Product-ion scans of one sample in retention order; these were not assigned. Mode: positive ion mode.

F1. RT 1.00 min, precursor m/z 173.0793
#, mz, relative abundance
1, 95.084, 10
2, 131.996, 9
3, 137.056, 14
4, 151.019, 6
5, 155.108, 16
6, 173.077, 100

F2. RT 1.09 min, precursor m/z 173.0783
#, mz, relative abundance
1, 132.000, 17
2, 138.106, 17
3, 157.102, 12
4, 173.080, 100

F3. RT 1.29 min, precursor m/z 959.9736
#, mz, relative abundance
1, 372.034, 25
2, 441.105, 26
3, 503.843, 31
4, 600.899, 22
5, 649.980, 25
6, 693.934, 28
7, 713.959, 55
8, 924.962, 22
9, 957.992, 100
10, 959.961, 83

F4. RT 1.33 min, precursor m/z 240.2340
#, mz, relative abundance
1, 97.105, 13
2, 121.073, 4
3, 133.088, 11
4, 163.074, 7
5, 223.201, 12
6, 240.232, 100

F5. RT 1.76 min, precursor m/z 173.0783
#, mz, relative abundance
1, 143.998, 14
2, 170.711, 5
3, 173.077, 100

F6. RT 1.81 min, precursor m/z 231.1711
#, mz, relative abundance
1, 116.107, 13
2, 150.056, 4
3, 170.964, 17
4, 172.106, 14
5, 197.882, 4
6, 229.155, 17
7, 231.173, 100

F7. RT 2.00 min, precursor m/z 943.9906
#, mz, relative abundance
1, 301.071, 3
2, 425.179, 5
3, 437.103, 4
4, 442.484, 7
5, 526.167, 3
6, 574.965, 4
7, 655.317, 4
8, 753.148, 3
9, 922.039, 3
10, 943.994, 100

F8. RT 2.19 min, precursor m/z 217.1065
#, mz, relative abundance
1, 97.100, 44
2, 111.049, 100
3, 154.176, 13
4, 185.147, 15

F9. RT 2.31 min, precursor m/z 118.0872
#, mz, relative abundance
1, 91.052, 14
2, 118.086, 100

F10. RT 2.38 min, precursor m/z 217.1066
#, mz, relative abundance
1, 158.995, 13
2, 159.090, 11
3, 173.074, 11
4, 175.045, 10
5, 210.966, 3
6, 217.109, 100

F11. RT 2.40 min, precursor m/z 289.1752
#, mz, relative abundance
1, 112.072, 17
2, 144.079, 16
3, 175.103, 28
4, 176.107, 21
5, 189.117, 19
6, 201.091, 26
7, 229.151, 23
8, 230.147, 16
9, 282.881, 20
10, 289.177, 100

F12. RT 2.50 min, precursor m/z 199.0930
#, mz, relative abundance
1, 113.867, 5
2, 125.003, 15
3, 173.085, 28
4, 199.096, 100

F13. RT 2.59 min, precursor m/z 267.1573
#, mz, relative abundance
1, 97.062, 8
2, 110.072, 12
3, 130.104, 13
4, 155.139, 11
5, 159.081, 11
6, 207.203, 9
7, 230.029, 10
8, 249.110, 75
9, 265.245, 8
10, 267.156, 100

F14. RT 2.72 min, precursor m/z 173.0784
#, mz, relative abundance
1, 109.101, 9
2, 149.941, 10
3, 155.071, 3
4, 170.060, 13
5, 173.079, 100

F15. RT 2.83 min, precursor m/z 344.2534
#, mz, relative abundance
1, 110.076, 11
2, 112.086, 11
3, 177.054, 12
4, 181.050, 100
5, 185.164, 38
6, 191.118, 17
7, 213.160, 26
8, 218.092, 11
9, 230.162, 13
10, 344.253, 15

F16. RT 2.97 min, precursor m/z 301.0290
#, mz, relative abundance
1, 140.068, 18
2, 171.114, 22
3, 183.119, 17
4, 195.141, 18
5, 200.121, 23
6, 211.197, 19
7, 257.037, 37
8, 275.050, 19
9, 277.014, 21
10, 301.032, 100

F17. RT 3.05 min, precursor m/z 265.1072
#, mz, relative abundance
1, 86.098, 17
2, 145.064, 13
3, 155.061, 11
4, 173.060, 73
5, 173.120, 15
6, 190.059, 24
7, 191.074, 13
8, 205.085, 100
9, 247.117, 12
10, 249.152, 12

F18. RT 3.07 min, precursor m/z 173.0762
#, mz, relative abundance
1, 104.014, 19
2, 121.087, 7
3, 136.089, 38
4, 143.123, 27
5, 150.018, 42
6, 155.061, 24
7, 173.077, 100

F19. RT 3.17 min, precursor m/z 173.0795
#, mz, relative abundance
1, 139.068, 10
2, 155.107, 17
3, 173.078, 100

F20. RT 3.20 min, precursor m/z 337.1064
#, mz, relative abundance
1, 99.043, 16
2, 159.088, 13
3, 192.101, 15
4, 258.189, 19
5, 273.275, 12
6, 312.208, 18
7, 333.172, 13
8, 335.127, 15
9, 335.182, 26
10, 337.109, 100

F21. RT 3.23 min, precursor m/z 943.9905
#, mz, relative abundance
1, 269.087, 22
2, 326.100, 30
3, 359.187, 24
4, 387.124, 22
5, 406.217, 31
6, 456.047, 25
7, 480.083, 28
8, 775.245, 30
9, 895.104, 22
10, 943.996, 100

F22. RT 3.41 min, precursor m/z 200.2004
#, mz, relative abundance
1, 81.069, 32
2, 182.984, 14
3, 200.203, 100

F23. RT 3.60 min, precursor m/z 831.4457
#, mz, relative abundance
1, 213.087, 32
2, 231.097, 34
3, 316.186, 41
4, 317.194, 23
5, 326.170, 23
6, 344.186, 84
7, 345.184, 27
8, 457.269, 70
9, 700.347, 21
10, 831.450, 100

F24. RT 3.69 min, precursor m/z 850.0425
#, mz, relative abundance
1, 91.057, 8
2, 237.979, 8
3, 431.944, 12
4, 543.964, 7
5, 563.968, 12
6, 675.981, 16
7, 695.979, 7
8, 807.994, 100
9, 808.997, 19
10, 850.047, 42

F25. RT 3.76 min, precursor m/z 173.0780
#, mz, relative abundance
1, 93.074, 21
2, 109.104, 28
3, 117.075, 32
4, 132.003, 19
5, 150.018, 21
6, 155.108, 100
7, 156.113, 26
8, 167.032, 7
9, 173.081, 95

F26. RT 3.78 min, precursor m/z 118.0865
#, mz, relative abundance
1, 101.062, 14
2, 118.088, 100

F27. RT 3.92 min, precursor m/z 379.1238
#, mz, relative abundance
1, 137.062, 12
2, 203.187, 11
3, 216.123, 10
4, 218.145, 11
5, 325.844, 10
6, 361.341, 13
7, 363.227, 11
8, 377.223, 10
9, 377.268, 12
10, 379.121, 100

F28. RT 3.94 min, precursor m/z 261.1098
#, mz, relative abundance
1, 89.061, 20
2, 131.088, 13
3, 155.021, 14
4, 200.207, 21
5, 202.111, 12
6, 206.152, 4
7, 245.136, 11
8, 245.225, 28
9, 257.955, 10
10, 261.112, 100

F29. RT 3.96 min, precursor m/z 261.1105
#, mz, relative abundance
1, 112.918, 4
2, 139.863, 4
3, 162.993, 4
4, 185.093, 18
5, 212.820, 4
6, 227.159, 11
7, 243.144, 12
8, 261.112, 100

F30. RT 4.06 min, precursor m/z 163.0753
#, mz, relative abundance
1, 105.035, 39
2, 143.633, 5
3, 163.076, 100

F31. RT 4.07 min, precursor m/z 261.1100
#, mz, relative abundance
1, 97.101, 4
2, 127.020, 3
3, 209.152, 3
4, 218.055, 4
5, 231.155, 5
6, 243.158, 4
7, 245.158, 12
8, 258.783, 2
9, 259.259, 5
10, 261.112, 100

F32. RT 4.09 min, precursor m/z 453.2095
#, mz, relative abundance
1, 217.120, 55
2, 251.075, 55
3, 251.127, 50
4, 272.127, 50
5, 277.100, 61
6, 295.057, 50
7, 319.189, 47
8, 335.186, 100
9, 393.228, 80
10, 451.274, 63

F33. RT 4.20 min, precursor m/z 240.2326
#, mz, relative abundance
1, 133.104, 33
2, 163.105, 16
3, 173.127, 11
4, 179.111, 28
5, 182.126, 18
6, 185.156, 35
7, 199.174, 22
8, 205.202, 26
9, 223.212, 31
10, 240.235, 100

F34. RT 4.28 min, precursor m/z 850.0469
#, mz, relative abundance
1, 167.070, 8
2, 228.914, 10
3, 267.160, 9
4, 329.980, 8
5, 407.106, 8
6, 543.960, 9
7, 675.988, 23
8, 808.001, 100
9, 809.000, 14
10, 850.058, 40

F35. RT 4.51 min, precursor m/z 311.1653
#, mz, relative abundance
1, 97.105, 17
2, 105.074, 14
3, 111.086, 15
4, 123.081, 15
5, 147.121, 15
6, 276.205, 19
7, 277.187, 12
8, 277.217, 30
9, 309.205, 22
10, 311.168, 100

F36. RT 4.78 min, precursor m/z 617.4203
#, mz, relative abundance
1, 205.128, 4
2, 211.927, 4
3, 241.239, 5
4, 262.213, 8
5, 295.195, 4
6, 305.226, 4
7, 307.275, 20
8, 344.296, 5
9, 365.277, 100
10, 366.277, 21

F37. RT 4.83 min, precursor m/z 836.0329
#, mz, relative abundance
1, 177.052, 33
2, 177.093, 30
3, 226.117, 24
4, 285.130, 31
5, 297.123, 37
6, 318.932, 27
7, 676.988, 33
8, 803.081, 30
9, 808.000, 55
10, 836.038, 100

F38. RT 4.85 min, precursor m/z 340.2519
#, mz, relative abundance
1, 85.066, 23
2, 133.085, 20
3, 156.180, 21
4, 183.175, 18
5, 240.231, 100
6, 261.244, 36
7, 282.156, 18
8, 299.300, 20
9, 305.212, 50
10, 321.327, 21

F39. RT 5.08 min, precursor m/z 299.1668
#, mz, relative abundance
1, 123.120, 27
2, 129.054, 29
3, 193.203, 38
4, 195.174, 32
5, 235.202, 29
6, 257.237, 30
7, 260.234, 51
8, 264.135, 30
9, 280.264, 100
10, 281.265, 46

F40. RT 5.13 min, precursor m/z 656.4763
#, mz, relative abundance
1, 250.254, 5
2, 263.239, 3
3, 280.263, 31
4, 281.266, 7
5, 298.275, 14
6, 299.278, 3
7, 316.285, 100
8, 317.287, 17
9, 318.297, 3
10, 575.354, 3

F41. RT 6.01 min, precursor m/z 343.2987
#, mz, relative abundance
1, 109.103, 11
2, 157.101, 9
3, 163.075, 22
4, 240.234, 100
5, 241.234, 23
6, 247.207, 8
7, 255.230, 33
8, 264.267, 8
9, 291.190, 11
10, 343.296, 15

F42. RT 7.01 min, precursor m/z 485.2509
#, mz, relative abundance
1, 133.086, 2
2, 263.046, 3
3, 319.109, 3
4, 375.172, 6
5, 405.294, 2
6, 405.356, 3
7, 431.234, 4
8, 465.373, 3
9, 466.385, 3
10, 485.252, 100

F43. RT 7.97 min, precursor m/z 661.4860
#, mz, relative abundance
1, 117.091, 13
2, 175.133, 52
3, 347.219, 16
4, 353.243, 32
5, 407.210, 16
6, 426.389, 13
7, 451.130, 14
8, 659.442, 36
9, 659.485, 15
10, 661.486, 100

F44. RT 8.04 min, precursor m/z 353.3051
#, mz, relative abundance
1, 139.110, 22
2, 147.086, 23
3, 222.059, 27
4, 241.218, 29
5, 243.111, 22
6, 307.271, 38
7, 308.270, 25
8, 331.298, 100
9, 333.313, 22
10, 339.323, 28

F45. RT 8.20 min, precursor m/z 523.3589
#, mz, relative abundance
1, 109.102, 18
2, 269.257, 25
3, 272.275, 21
4, 293.200, 28
5, 298.275, 17
6, 484.359, 19
7, 520.398, 29
8, 521.344, 80
9, 521.382, 69
10, 523.360, 100

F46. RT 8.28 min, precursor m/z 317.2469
#, mz, relative abundance
1, 93.067, 13
2, 181.127, 25
3, 256.264, 15
4, 279.962, 5
5, 283.204, 12
6, 298.310, 7
7, 305.309, 5
8, 317.249, 100

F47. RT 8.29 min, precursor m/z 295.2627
#, mz, relative abundance
1, 95.083, 38
2, 97.101, 18
3, 111.118, 49
4, 141.125, 18
5, 153.130, 19
6, 161.130, 19
7, 207.173, 17
8, 245.224, 52
9, 249.227, 17
10, 263.239, 100

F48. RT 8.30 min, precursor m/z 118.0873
#, mz, relative abundance
1, 98.951, 21
2, 100.074, 11
3, 110.117, 5
4, 118.088, 100

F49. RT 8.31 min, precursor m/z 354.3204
#, mz, relative abundance
1, 113.074, 18
2, 124.122, 16
3, 165.161, 20
4, 230.142, 15
5, 265.120, 15
6, 313.293, 19
7, 331.301, 100
8, 332.314, 18
9, 337.347, 15
10, 354.325, 28

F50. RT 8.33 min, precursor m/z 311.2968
#, mz, relative abundance
1, 125.132, 51
2, 151.151, 42
3, 170.142, 59
4, 171.139, 50
5, 210.111, 21
6, 211.192, 42
7, 219.207, 48
8, 270.292, 100
9, 277.205, 37
10, 309.286, 48

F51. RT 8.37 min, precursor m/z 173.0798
#, mz, relative abundance
1, 125.052, 100

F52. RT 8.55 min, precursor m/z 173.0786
#, mz, relative abundance
1, 114.091, 16
2, 173.080, 100

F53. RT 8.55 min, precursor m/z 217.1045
#, mz, relative abundance
1, 102.022, 6
2, 119.847, 6
3, 156.144, 13
4, 164.060, 6
5, 201.122, 27
6, 217.102, 100

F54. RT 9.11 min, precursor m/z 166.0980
#, mz, relative abundance
1, 124.090, 28
2, 125.082, 14
3, 131.944, 5
4, 140.840, 5
5, 166.100, 100

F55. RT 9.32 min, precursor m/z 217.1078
#, mz, relative abundance
1, 109.101, 15
2, 128.802, 5
3, 174.954, 15
4, 217.104, 100

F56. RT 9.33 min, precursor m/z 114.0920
#, mz, relative abundance
1, 113.075, 17
2, 114.093, 100

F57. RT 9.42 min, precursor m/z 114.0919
#, mz, relative abundance
1, 79.056, 16
2, 86.099, 18
3, 114.093, 100

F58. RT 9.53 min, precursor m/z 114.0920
#, mz, relative abundance
1, 113.065, 13
2, 114.092, 100

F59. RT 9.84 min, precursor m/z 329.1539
#, mz, relative abundance
1, 109.062, 14
2, 109.099, 13
3, 125.098, 14
4, 173.121, 16
5, 253.146, 13
6, 253.178, 8
7, 327.139, 12
8, 327.205, 8
9, 327.270, 8
10, 329.158, 100

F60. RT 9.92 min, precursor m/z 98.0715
#, mz, relative abundance
1, 97.050, 11
2, 98.071, 100

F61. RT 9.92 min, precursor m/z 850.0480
#, mz, relative abundance
1, 117.094, 8
2, 236.962, 9
3, 248.909, 8
4, 278.212, 8
5, 543.965, 9
6, 655.979, 9
7, 675.996, 9
8, 807.999, 100
9, 808.997, 15
10, 850.049, 43

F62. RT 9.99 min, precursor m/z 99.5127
#, mz, relative abundance
1, 81.087, 23
2, 90.011, 73
3, 91.068, 44
4, 97.008, 67
5, 98.010, 100

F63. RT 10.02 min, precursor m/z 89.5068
#, mz, relative abundance
1, 86.507, 12
2, 87.004, 100
3, 87.506, 31
4, 89.508, 7

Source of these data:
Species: Homo sapiens
MS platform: maXis
Preparation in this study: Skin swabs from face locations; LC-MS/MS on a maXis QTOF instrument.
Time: day 14, 0 hours after use
Material: facial skin swab
Treatment: Colgate facial cleanser
Data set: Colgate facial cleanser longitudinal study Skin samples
